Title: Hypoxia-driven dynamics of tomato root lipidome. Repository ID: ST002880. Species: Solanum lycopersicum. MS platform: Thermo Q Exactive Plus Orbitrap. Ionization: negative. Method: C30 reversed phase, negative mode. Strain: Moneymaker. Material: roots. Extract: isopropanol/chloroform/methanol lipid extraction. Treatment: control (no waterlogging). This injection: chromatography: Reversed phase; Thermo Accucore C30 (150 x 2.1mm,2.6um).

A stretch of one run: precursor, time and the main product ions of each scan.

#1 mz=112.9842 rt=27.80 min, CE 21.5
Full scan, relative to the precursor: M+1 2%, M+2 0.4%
strong (>30%): 68.9943
medium (5-30%): 112.9842

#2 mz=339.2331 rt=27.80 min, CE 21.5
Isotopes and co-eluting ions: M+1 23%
strong (>30%): 339.2331
weak (<5%): 163.1115

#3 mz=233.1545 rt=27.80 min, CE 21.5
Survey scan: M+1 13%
strong (>30%): 233.1530
medium (5-30%): 138.9990 188.9416
weak (<5%): 83.0483 86.9900 112.9838 144.9505 159.8919 200.8660 200.9379 201.9386 212.1288 213.7556

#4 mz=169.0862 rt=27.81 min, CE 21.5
strong (>30%): 125.0958 169.0860
medium (5-30%): 71.0487 97.0644 125.0594 134.8641

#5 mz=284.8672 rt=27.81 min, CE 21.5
strong (>30%): 252.8770
medium (5-30%): 112.9840 158.8892 252.8515

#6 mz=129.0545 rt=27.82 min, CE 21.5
strong (>30%): 85.0280 129.0554
medium (5-30%): 55.9177 101.0224

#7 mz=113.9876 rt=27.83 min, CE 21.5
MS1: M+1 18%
strong (>30%): 68.9943 69.9976
medium (5-30%): 113.9876
weak (<5%): 59.0486 97.9298

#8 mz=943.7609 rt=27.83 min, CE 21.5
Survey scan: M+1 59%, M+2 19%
strong (>30%): 67.9751 367.3586 665.9921 853.2216

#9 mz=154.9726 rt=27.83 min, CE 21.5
strong (>30%): 112.9842
medium (5-30%): 58.9900 60.9856 68.9942

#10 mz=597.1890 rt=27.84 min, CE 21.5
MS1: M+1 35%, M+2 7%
strong (>30%): 115.9192 158.9745
medium (5-30%): 100.9323 112.9841
weak (<5%): 350.4018

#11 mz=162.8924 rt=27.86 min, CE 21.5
strong (>30%): 162.8927
medium (5-30%): 69.9832 69.9876 118.9918 119.0493
weak (<5%): 93.0605

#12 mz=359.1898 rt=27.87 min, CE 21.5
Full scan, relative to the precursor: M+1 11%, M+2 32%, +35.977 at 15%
strong (>30%): 70.0866
medium (5-30%): 112.9842 129.1326 199.1221 205.1140 233.1658 359.1865
